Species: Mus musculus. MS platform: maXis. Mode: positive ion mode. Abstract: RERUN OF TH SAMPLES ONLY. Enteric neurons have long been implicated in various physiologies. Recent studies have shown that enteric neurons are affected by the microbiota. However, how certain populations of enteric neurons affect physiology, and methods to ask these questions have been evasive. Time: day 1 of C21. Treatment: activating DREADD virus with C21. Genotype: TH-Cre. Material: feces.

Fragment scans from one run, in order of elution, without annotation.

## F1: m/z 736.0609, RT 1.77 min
115.0353 16.33; 622.0388 5.50; 644.0084 100.00; 645.0100 11.10

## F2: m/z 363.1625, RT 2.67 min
130.0625 3.37; 144.0771 5.56; 148.0404 3.63; 163.0780 3.59; 219.0560 3.41; 305.1549 30.25; 306.1600 4.82; 338.9101 5.34; 363.1611 100.00

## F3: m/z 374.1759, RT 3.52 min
84.0792 12.07; 131.0005 9.64; 144.0776 6.16; 152.0822 4.79; 170.0577 100.00; 171.0625 15.37; 215.0775 9.09; 225.0739 5.73; 229.9231 4.85

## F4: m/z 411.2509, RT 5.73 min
119.0840 4.56; 131.0848 2.90; 316.8446 3.59; 334.8604 3.88; 370.8823 7.03; 411.2512 100.00

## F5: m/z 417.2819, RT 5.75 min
91.0543 0.53; 107.0837 0.90; 119.0838 15.71; 120.0880 1.20; 133.0648 0.76; 135.0789 2.15; 417.2814 100.00

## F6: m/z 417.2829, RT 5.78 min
91.0524 1.72; 107.0833 4.94; 117.0699 1.27; 119.0839 41.11; 120.0872 5.52; 133.0626 0.83; 135.0791 4.50; 417.2815 100.00

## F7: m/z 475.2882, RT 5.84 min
97.0644 2.32; 417.2817 19.30; 418.2889 3.57; 475.2879 100.00

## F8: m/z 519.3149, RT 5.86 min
366.9063 3.10; 461.3082 11.55; 519.3138 100.00

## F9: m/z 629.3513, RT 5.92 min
207.1008 1.12; 225.1081 7.86; 226.1126 2.04; 288.9176 1.27; 357.1490 2.09; 358.1515 1.07; 427.2301 20.09; 428.2323 5.17; 429.2364 1.45; 559.2651 1.85; 560.2809 1.20; 629.3516 100.00

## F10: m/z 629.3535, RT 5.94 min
104.1046 1.66; 111.0035 2.67; 225.1059 5.03; 357.1599 2.46; 357.2777 1.70; 427.2295 21.41; 428.2354 5.91; 515.2448 2.65; 559.2651 2.26; 629.3510 100.00

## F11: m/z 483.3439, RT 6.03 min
299.2586 9.09; 435.2442 12.89; 436.2488 5.23; 437.2666 31.84; 438.2692 10.93; 481.3265 14.73; 483.3433 100.00

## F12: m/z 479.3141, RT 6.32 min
468.2385 5.41; 479.3124 100.00

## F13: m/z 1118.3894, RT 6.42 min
497.3603 41.87; 498.3728 6.89; 515.3646 3.88; 644.0093 100.00; 645.0144 16.36; 646.0248 3.05

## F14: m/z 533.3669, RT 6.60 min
262.9256 3.92; 533.3659 100.00

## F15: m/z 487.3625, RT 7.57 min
121.1022 1.61; 263.0509 1.94; 316.8783 1.61; 319.1080 8.44; 320.1108 2.54; 375.1735 11.69; 376.1760 3.55; 487.3591 100.00

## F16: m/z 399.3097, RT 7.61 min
98.9773 3.91; 188.9180 2.97; 337.2056 10.32; 369.2442 3.28; 399.3086 100.00

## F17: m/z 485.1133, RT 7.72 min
319.1067 8.32; 375.1643 9.52; 483.2526 5.16; 485.1105 100.00

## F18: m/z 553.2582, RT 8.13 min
211.0925 5.72; 419.1819 7.95; 550.6300 13.34; 551.6301 7.29; 553.2574 100.00

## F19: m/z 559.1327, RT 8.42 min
223.0562 1.99; 559.1306 100.00

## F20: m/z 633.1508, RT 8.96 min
80.9465 1.00; 299.0676 1.14; 357.0667 1.99; 633.1492 100.00

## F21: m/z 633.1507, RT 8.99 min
184.8864 0.67; 223.0641 0.93; 225.0622 0.62; 283.0501 0.65; 285.0068 0.74; 301.0582 0.80; 355.0691 1.25; 356.0753 0.64; 357.0658 2.66; 358.0629 0.77; 633.1488 100.00

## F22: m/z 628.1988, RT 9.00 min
80.9473 16.77; 184.8871 39.21; 223.0607 86.52; 225.0437 40.53; 252.8751 14.62; 281.0520 17.77; 285.0096 34.72; 299.0611 56.49; 300.0607 18.27; 341.0247 14.45; 355.0703 100.00; 356.0662 46.02; 357.0715 34.72; 371.0974 20.10; 429.0875 22.25; 625.0260 18.27

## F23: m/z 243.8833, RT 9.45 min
66.0336 4.95; 107.0585 8.92; 124.0856 100.00; 133.9749 7.48; 148.0853 32.57; 165.1121 10.76; 190.8709 5.47; 192.8737 10.41; 200.8721 5.58; 206.1385 4.72; 210.8812 15.94; 228.8891 5.18; 230.8777 6.21

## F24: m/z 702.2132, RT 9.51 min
167.0517 15.93; 223.0625 55.62; 224.0606 14.45; 225.0410 30.22; 267.0013 23.60; 281.0512 45.43; 285.0085 31.13; 299.0583 33.47; 302.8191 14.89; 341.0189 36.28; 342.0161 17.26; 355.0684 100.00; 356.0642 26.39; 357.0646 18.58; 359.0248 80.37; 371.0963 22.27; 429.0911 34.96; 430.0937 22.27

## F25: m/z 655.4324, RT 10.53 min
137.0508 2.08; 255.1326 3.13; 323.1425 2.41; 330.8408 1.61; 445.2675 18.99; 446.2740 6.26; 460.2934 69.58; 461.2998 25.76; 462.3011 8.85; 478.3072 1.89; 655.4342 100.00

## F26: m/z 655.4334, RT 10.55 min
190.9003 3.00; 228.1408 2.48; 255.1349 2.97; 323.1477 3.37; 417.2367 2.85; 445.2723 24.11; 446.2719 5.39; 460.2944 63.57; 461.2954 26.56; 462.3123 2.97; 479.3012 2.76; 653.3533 2.39; 655.4335 100.00

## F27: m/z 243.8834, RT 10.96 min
114.9540 7.98; 115.9617 16.11; 116.9694 6.55; 124.0849 100.00; 133.9726 30.86; 135.9682 16.91; 144.0540 7.92; 148.0850 47.56; 151.9842 6.04; 165.1122 11.08; 185.0800 8.85; 192.8713 10.58; 194.8653 6.19; 202.1046 6.12; 202.8614 7.41; 210.8799 14.03; 228.8930 9.21; 238.8813 7.12

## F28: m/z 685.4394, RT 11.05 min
82.9436 4.44; 115.9621 6.69; 123.0402 4.96; 179.0662 5.83; 235.1286 5.36; 249.1093 4.90; 321.1628 4.44; 351.1765 4.50; 644.9677 4.90; 683.4432 4.61; 683.6292 5.59; 685.4369 100.00

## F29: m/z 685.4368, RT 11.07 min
90.9739 5.69; 158.9598 5.83; 175.0299 5.30; 226.9520 5.76; 304.9770 6.22; 373.1222 5.11; 383.2031 5.24; 683.4274 7.26; 683.6232 4.97; 685.4379 100.00

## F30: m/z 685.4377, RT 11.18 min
181.0817 0.56; 216.9221 0.61; 685.4355 100.00

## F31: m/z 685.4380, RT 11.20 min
685.4355 100.00; 685.5504 0.50

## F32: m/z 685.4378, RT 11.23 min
685.4358 100.00

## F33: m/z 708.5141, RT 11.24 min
158.9605 9.32; 200.9505 6.20; 239.0872 4.57; 343.2179 4.81; 439.2011 16.11; 440.1980 10.10; 495.2645 73.24; 496.2649 27.49; 551.3277 100.00; 552.3305 36.99; 553.3318 16.60; 607.3907 87.35; 608.3947 48.54; 609.3970 11.79; 663.4537 94.73; 664.4522 37.89; 665.4517 12.74; 708.5122 6.07

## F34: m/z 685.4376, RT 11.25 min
685.4359 100.00
